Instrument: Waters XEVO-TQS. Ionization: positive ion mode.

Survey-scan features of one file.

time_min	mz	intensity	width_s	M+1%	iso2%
6.51	536.013	2.9e7	9	-	-
6.53	612.377	3.4e7	102	-	-
6.57	515.850	3.2e7	15	-	-
6.68	240.074	3.2e7	13	-	-
6.68	686.691	2.9e7	19	-	-
6.72	686.755	3.0e7	13	-	-
6.74	536.077	3.0e7	24	-	-
6.76	686.947	2.9e7	19	-	-
6.80	535.885	3.2e7	27	-	-
6.82	734.184	3.1e7	30	-	-
6.85	714.598	3.0e7	16	-	-
6.87	686.883	3.1e7	15	-	-
6.89	715.110	3.1e7	11	-	-
6.91	609.369	3.7e7	38	-	-
6.95	362.666	3.3e7	17	-	-
6.95	240.010	3.0e7	21	-	-
6.99	240.394	3.1e7	15	-	-
6.99	536.013	3.0e7	19	-	-
7.03	686.627	3.1e7	7	-	-
7.08	515.850	3.0e7	16	-	-
7.12	686.883	3.0e7	10	-	-
7.14	694.500	2.8e7	6	-	-
7.16	535.885	3.2e7	15	-	-
7.20	535.949	3.0e7	23	-	-
7.22	686.755	3.1e7	22	-	-
7.23	686.819	3.2e7	21	-	-
7.23	834.354	2.9e7	8	-	-
7.25	327.266	3.2e7	18	-	-
7.27	834.290	3.4e7	72	-	-
7.37	459.775	3.0e7	15	-	-
7.39	240.394	3.3e7	18	-	-
7.39	760.555	3.0e7	39	-	-
7.41	240.330	3.3e7	128	-	-
7.41	362.666	3.3e7	18	-	-
7.41	715.110	3.2e7	41	-	-
7.46	240.138	3.5e7	105	-	-
7.48	714.662	3.4e7	72	-	-
7.48	612.377	3.2e7	57	-	-
7.54	760.619	3.0e7	10	-	-
7.56	240.202	3.5e7	217	-	-
7.58	536.141	3.2e7	13	-	-
7.58	487.685	3.0e7	24	-	-
7.60	686.563	3.3e7	65	-	-
7.60	714.598	3.2e7	35	-	-
7.60	535.885	2.9e7	11	-	-
7.62	609.369	3.8e7	9	-	-
7.63	535.949	3.2e7	22	-	-
7.65	686.755	3.0e7	11	-	-
7.65	535.821	3.0e7	13	-	-
7.69	709.221	3.2e7	9	-	-
7.69	686.883	2.9e7	21	-	-
7.84	240.394	3.2e7	10	-	-
7.88	535.949	2.9e7	13	-	-
7.96	760.811	3.1e7	10	-	-
7.98	686.819	3.2e7	14	-	-
8.09	686.755	3.1e7	33	-	-
8.09	686.883	3.0e7	15	-	-
8.11	694.500	3.0e7	31	-	-
8.13	240.266	3.4e7	61	-	-
8.13	239.946	3.2e7	5	-	-
8.13	834.354	3.1e7	13	-	-
8.15	487.685	3.0e7	19	-	-
8.17	240.074	3.2e7	14	-	-
8.21	240.010	3.2e7	21	-	-
8.22	734.184	3.1e7	8	-	-
8.22	760.683	3.0e7	10	-	-
8.34	834.290	3.2e7	41	-	-
8.36	327.266	3.2e7	23	-	-
8.38	714.598	3.0e7	37	-	-
8.43	686.883	3.3e7	13	-	-
8.47	686.819	3.3e7	17	-	-
8.53	760.555	3.1e7	48	-	-
8.64	535.949	3.0e7	6	-	-
8.66	240.010	3.2e7	16	-	-
8.72	240.074	3.1e7	24	-	-
8.72	686.691	3.0e7	9	-	-
8.74	760.811	3.1e7	14	-	-
8.76	715.046	3.5e7	154	-	-
8.76	834.354	2.9e7	16	-	-
8.78	686.819	3.1e7	13	-	-
8.81	686.755	3.2e7	14	-	-
8.83	327.266	3.2e7	11	-	-
8.87	734.184	3.1e7	14	-	-
8.89	240.394	3.4e7	37	-	-
8.91	487.685	3.1e7	7	-	-
8.91	362.666	3.1e7	6	-	-
8.91	760.619	2.9e7	8	-	-
8.93	535.885	3.0e7	11	-	-
8.93	239.946	2.8e7	7	-	-
8.97	734.120	3.9e7	268	-	-
9.01	240.010	3.1e7	13	-	-
9.02	686.883	3.0e7	9	-	-
9.04	240.202	3.5e7	83	-	-
9.04	240.074	3.2e7	38	-	-
9.06	734.056	4.0e7	298	-	-
9.06	714.534	3.1e7	8	-	-
9.06	686.947	3.0e7	15	-	-
9.10	715.110	3.1e7	27	-	-
9.14	459.775	3.0e7	14	-	-
9.14	487.685	3.0e7	11	-	-
9.20	513.737	3.9e7	175	-	-
9.20	515.850	3.1e7	17	-	-
9.21	535.821	3.0e7	27	-	-
9.25	686.883	3.2e7	8	-	-
9.27	686.755	3.2e7	26	-	-
9.29	535.885	3.0e7	8	-	-
9.31	760.619	3.0e7	15	-	-
9.35	714.662	3.4e7	21	-	-
9.35	715.046	3.2e7	11	-	-
9.37	362.666	3.2e7	48	-	-
9.41	487.685	3.3e7	10	-	-
9.42	686.883	3.0e7	10	-	-
9.46	834.354	3.2e7	25	-	-
9.46	240.010	3.1e7	18	-	-
9.52	536.013	3.0e7	27	-	-
9.52	760.811	2.9e7	6	-	-
9.60	535.885	2.9e7	14	-	-
9.61	240.330	3.3e7	35	-	-
9.61	760.555	3.2e7	27	-	-
9.65	686.883	3.1e7	8	-	-
9.67	714.662	3.4e7	19	-	-
9.67	535.949	3.0e7	14	-	-
9.73	686.947	3.1e7	9	-	-
9.75	515.850	3.0e7	22	-	-
9.79	734.184	3.4e7	18	-	-
9.80	487.685	3.2e7	15	-	-
9.82	734.120	3.3e7	39	-	-
